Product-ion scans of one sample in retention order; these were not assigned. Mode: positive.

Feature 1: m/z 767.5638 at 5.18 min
[207.112,999] [120.079,618] [159.091,363] [110.070,251] [235.107,241] [129.101,212] [136.075,182] [227.102,116] [162.091,103] [130.065,94]
[355.198,92] [364.164,89] [208.116,78] [293.147,76] [182.077,74] [244.095,68] [233.167,67] [121.084,66]

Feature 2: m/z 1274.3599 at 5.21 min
[230.111,999] [462.221,576] [358.168,552] [575.305,316] [226.120,310] [874.494,267] [354.175,243] [761.406,237] [762.400,231] [195.076,205]
[129.098,199] [247.143,184] [120.080,179] [711.337,149] [583.280,136] [576.303,130] [709.285,130] [136.075,123]

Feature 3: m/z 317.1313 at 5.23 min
[299.136,999] [239.116,314] [225.100,302] [163.085,290] [271.140,215] [212.130,196] [300.142,179] [240.126,176] [206.104,168] [271.107,158]
[257.131,156] [183.088,147] [227.114,143] [191.081,136] [229.103,126] [211.087,121] [257.093,120] [211.121,115]

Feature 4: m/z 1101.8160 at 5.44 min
[416.212,999] [248.123,426] [136.073,344] [120.079,325] [440.214,256] [417.216,200] [270.143,196] [147.074,186] [398.200,177] [230.113,152]
[702.342,148] [129.100,143] [216.097,128] [130.048,114] [169.096,81] [223.108,81] [201.125,78] [311.140,78]

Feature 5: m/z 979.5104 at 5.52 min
[416.214,999] [136.074,927] [120.079,771] [248.123,707] [440.215,456] [398.203,374] [147.075,341] [216.096,286] [129.100,282] [270.145,271]
[417.212,261] [230.112,233] [283.143,181] [223.106,172] [101.069,169] [165.101,166] [130.048,156] [702.336,150]

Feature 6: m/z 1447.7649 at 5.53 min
[288.153,999] [440.217,292] [169.095,250] [416.211,236] [270.146,180] [289.155,133] [1446.240,114] [130.100,99] [417.200,89] [1400.043,82]
[311.171,80] [136.074,75] [1400.380,75] [557.283,73] [1399.729,72] [129.096,71] [361.181,69] [1399.665,69]

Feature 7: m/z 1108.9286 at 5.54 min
[416.213,999] [120.080,732] [288.156,709] [136.074,608] [248.121,412] [169.096,394] [270.145,366] [440.216,353] [230.111,330] [129.100,237]
[417.215,223] [216.097,194] [223.109,182] [398.201,179] [234.120,166] [441.215,155] [147.073,154] [311.137,152]

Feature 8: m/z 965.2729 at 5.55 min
[288.153,999] [136.074,759] [120.079,686] [129.101,334] [270.143,333] [216.097,309] [169.094,287] [440.213,283] [289.156,215] [173.127,180]
[283.140,171] [141.101,166] [191.101,158] [276.130,153] [212.100,145] [137.078,136] [229.116,134] [234.119,122]

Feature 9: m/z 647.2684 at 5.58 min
[299.137,999] [647.267,192] [300.146,123] [301.120,115] [443.180,108] [441.168,86] [331.129,76] [190.085,66] [271.135,60] [327.130,60]
[255.105,56] [136.075,55] [271.107,52] [286.137,51] [281.125,47] [302.126,46] [285.122,45] [413.172,45]

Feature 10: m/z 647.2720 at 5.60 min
[299.138,999] [300.139,172] [647.273,114] [441.168,107] [443.178,105] [301.117,100] [327.134,86] [286.125,72] [315.100,67] [255.112,59]
[190.084,51] [188.072,49] [311.139,47] [233.089,46] [271.112,44] [444.184,43] [148.076,42] [283.106,40]

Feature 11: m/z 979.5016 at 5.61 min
[416.214,999] [120.077,649] [136.073,643] [248.123,425] [440.216,286] [147.076,259] [270.142,243] [417.217,242] [216.097,238] [398.203,238]
[230.112,198] [201.123,195] [173.130,171] [283.142,167] [311.138,146] [231.097,139] [376.184,130] [129.100,129]

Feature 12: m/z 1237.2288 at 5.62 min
[288.156,999] [416.212,580] [169.096,427] [136.075,345] [270.143,326] [440.213,300] [141.100,265] [289.158,220] [398.195,191] [248.122,173]
[120.080,168] [129.100,159] [417.219,158] [230.115,157] [382.210,150] [441.214,121] [191.102,114] [381.178,112]

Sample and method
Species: Homo sapiens
Mass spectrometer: maXis
Material: plasma
Dataset: S aureus infection biomarkers
